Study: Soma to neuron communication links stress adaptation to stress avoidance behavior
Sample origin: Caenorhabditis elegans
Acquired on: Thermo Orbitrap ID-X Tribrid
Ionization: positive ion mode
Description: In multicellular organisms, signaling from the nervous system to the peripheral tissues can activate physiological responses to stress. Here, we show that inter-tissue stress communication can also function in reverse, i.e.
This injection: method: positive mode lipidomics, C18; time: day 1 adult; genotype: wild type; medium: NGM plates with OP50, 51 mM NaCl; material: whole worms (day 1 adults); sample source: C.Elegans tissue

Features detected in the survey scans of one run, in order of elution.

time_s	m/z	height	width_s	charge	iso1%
819	720.544	2.2e5	20	-	-
819	859.690	1.9e5	9	1	55
821	834.598	1.3e6	9	1	60
821	870.669	1.0e6	9	1	60
821	808.621	8.0e5	11	1	61
821	778.596	5.6e5	9	1	49
821	786.563	2.8e5	8	-	-
821	873.705	2.5e5	11	-	-
822	672.556	4.1e5	8	1	42
822	649.481	3.6e5	9	1	51
822	568.530	2.3e5	6	-	-
824	764.559	7.2e5	9	1	61
824	550.629	4.1e5	12	1	38
824	824.575	2.6e5	11	-	-
825	882.669	2.1e6	11	1	55
825	846.598	2.0e6	9	1	53
825	776.559	4.1e5	9	1	64
825	702.543	2.9e5	9	1	50
825	911.721	1.9e5	9	1	54
827	728.559	1.1e6	11	1	46
828	692.523	7.1e5	11	1	50
828	620.525	3.2e5	9	-	-
828	483.441	1.9e5	8	-	-
830	770.606	9.9e5	9	1	46
830	772.525	6.5e5	11	1	47
831	1468.074	7.7e5	8	1	86
831	845.656	6.5e5	23	-	-
833	1474.084	2.2e5	17	1	86
834	806.638	5.4e5	8	1	35
834	1494.089	4.4e5	8	1	99
834	770.568	2.4e5	14	-	-
836	1436.069	4.9e5	12	1	83
836	740.520	2.7e5	17	1	48
837	1462.085	1.9e6	9	1	86
837	1488.100	1.8e6	8	1	90
837	1492.131	1.4e6	9	1	93
837	766.536	5.1e5	15	1	42
840	796.582	1.4e6	12	1	48
840	794.605	7.2e5	9	1	61
840	774.647	4.0e5	11	1	46
840	729.425	3.0e5	14	1	57
843	483.477	7.1e5	9	1	32
843	405.445	2.6e5	8	-	-
845	786.562	3.7e5	8	1	56
846	787.642	2.5e5	11	-	-
846	820.584	2.3e5	8	-	-
846	873.705	2.1e5	9	1	50
848	786.552	5.3e5	12	1	44
849	850.631	1.9e5	6	-	-
849	283.154	1.9e5	90	-	-
849	779.651	1.9e5	17	-	-
851	810.601	1.4e6	6	1	60
851	1437.046	1.3e6	11	1	80
851	740.559	1.2e6	6	1	38
851	770.606	6.0e5	8	1	69
851	608.525	4.7e5	9	1	43
851	1407.000	4.2e5	8	1	137
851	694.495	2.7e5	11	-	-
851	1473.042	2.3e5	6	-	-
853	734.527	2.3e6	8	1	52
853	1398.989	2.2e6	8	1	86
853	706.536	1.8e6	8	1	50
853	1368.942	1.6e6	8	1	107
853	663.482	1.4e6	6	-	-
853	663.491	1.4e6	9	-	-
853	758.605	1.4e6	9	1	43
853	1347.882	1.3e6	11	1	90
853	720.511	1.2e6	8	-	-
853	1476.066	5.5e5	8	1	55
853	607.390	4.9e5	9	-	-
853	778.591	3.6e5	8	1	57
853	730.538	3.1e5	9	-	-
854	1325.899	1.7e6	8	1	90
854	794.586	1.4e6	9	1	62
854	722.527	1.4e6	9	1	50
854	1463.062	1.3e6	9	1	87
854	684.556	1.2e6	8	1	60
854	1432.002	1.1e6	6	1	42
854	1430.994	6.7e5	8	-	-
854	758.568	6.0e5	11	-	-
854	793.564	5.7e5	9	1	51
854	806.606	4.6e5	9	1	64
854	1475.062	3.2e5	11	-	-
854	701.409	2.1e5	11	-	-
854	1070.757	2.1e5	9	1	69
854	786.537	2.0e5	17	-	-
856	1438.082	1.2e6	6	1	105
856	772.584	9.3e5	18	1	55
856	862.631	9.3e5	8	1	52
856	663.424	9.2e5	9	-	-
856	808.622	4.5e5	12	-	-
856	774.541	3.8e5	9	-	-
856	741.578	3.2e5	12	-	-
856	1380.985	2.4e5	9	1	89
856	621.528	1.9e5	26	-	-
857	1471.093	3.0e5	11	-	-
857	1470.091	2.0e5	14	-	-
859	748.585	1.6e6	9	1	51
859	1304.018	8.0e5	8	1	80
859	656.582	6.0e5	8	-	-
859	1326.000	5.2e5	6	1	95
859	1494.167	2.5e5	8	-	-
859	798.619	2.5e5	6	-	-
860	1321.044	1.3e6	6	1	89
860	497.529	1.0e6	9	1	42
860	644.619	6.6e5	9	1	42
860	461.508	5.3e5	9	1	41
860	627.592	3.8e5	9	1	46
860	1349.076	3.7e5	6	1	111
860	672.650	2.1e5	6	-	-
862	760.585	1.1e6	11	1	55
862	1359.102	4.1e5	6	1	88
862	771.636	3.0e5	11	-	-
863	433.477	1.7e6	8	1	41
863	1282.136	1.7e6	6	1	84
863	1415.165	1.7e6	8	1	78
863	1441.181	1.6e6	8	1	106
863	1304.117	1.3e6	6	1	97
863	742.692	1.3e6	8	1	50
863	632.525	1.3e6	9	1	43
863	803.626	7.9e5	23	-	-
863	714.661	5.6e5	9	1	48
863	1327.193	5.1e5	6	1	125
863	832.654	5.0e5	15	1	59
863	700.645	4.8e5	9	1	60
863	1463.161	4.1e5	9	1	94
863	1477.180	4.1e5	6	1	108
863	451.487	3.7e5	8	-	-
863	620.525	3.6e5	12	-	-
863	698.629	3.3e5	8	-	-
863	1437.145	3.1e5	9	1	89
863	679.527	2.9e5	9	-	-
863	1385.119	2.4e5	6	1	86
863	1492.131	2.1e5	8	-	-
865	1299.107	4.0e5	6	1	98
865	1453.180	3.1e5	11	1	94
865	797.588	2.4e5	15	-	-
865	776.582	1.8e5	5	-	-
866	796.621	1.9e6	8	1	47
866	663.496	1.2e6	8	1	45
866	804.552	1.8e5	6	-	-
868	686.572	1.6e6	8	1	49
868	346.222	3.8e5	24	-	-
868	390.249	2.9e5	26	-	-
868	448.291	2.4e5	24	-	-
868	302.196	2.4e5	24	-	-
868	641.515	2.0e5	11	-	-
868	300.181	1.8e5	26	-	-
868	374.217	1.8e5	26	-	-
868	462.306	1.8e5	21	-	-
869	772.585	1.3e6	9	1	43
869	834.598	4.3e5	9	1	60
869	406.244	3.6e5	21	1	19
869	688.528	2.5e5	8	-	-
869	699.568	1.8e5	6	1	54
869	255.159	1.8e5	176	-	-
871	850.632	1.4e6	9	1	50
871	870.669	5.5e5	8	1	55
871	740.559	5.3e5	11	1	44
871	1470.089	2.1e5	8	1	72
871	478.389	1.8e5	20	1	45
872	1488.100	1.3e6	8	1	99
872	766.536	7.0e5	9	1	41
872	756.554	5.3e5	9	1	58
872	1458.090	3.3e5	6	1	74
872	364.233	3.2e5	24	-	-
872	418.244	2.3e5	85	-	-
872	334.222	1.9e5	24	-	-
874	728.559	1.1e6	9	1	51
874	794.606	7.0e5	8	1	51
874	1450.085	5.3e5	6	1	94
874	334.186	5.0e5	61	1	18
874	764.557	4.0e5	8	1	39
874	608.525	3.0e5	8	1	36
874	436.254	2.5e5	27	-	-
874	849.602	2.2e5	8	1	60
874	348.202	2.1e5	21	-	-
874	789.611	1.8e5	8	-	-
875	1476.100	1.2e6	8	1	94
875	436.342	9.2e5	17	1	27
875	1438.085	3.7e5	8	1	94
875	288.253	3.4e5	23	1	18
875	676.528	3.1e5	8	1	39
875	332.207	2.2e5	24	-	-
875	316.176	1.9e5	24	-	-
877	833.637	3.6e5	8	1	58
877	790.639	2.9e5	8	1	43
877	380.228	2.9e5	24	-	-
877	408.259	2.4e5	20	-	-
877	520.302	2.0e5	6	-	-
877	819.658	1.7e5	8	-	-
878	1464.101	1.7e6	6	1	91
878	826.632	1.2e6	15	1	54
878	634.541	9.1e5	8	1	40
878	788.580	7.0e5	8	1	56
878	805.606	6.9e5	8	1	58
878	754.535	6.8e5	8	1	48
878	808.623	6.1e5	8	1	55
878	413.266	4.4e5	17	1	29
878	339.289	3.8e5	11	1	26
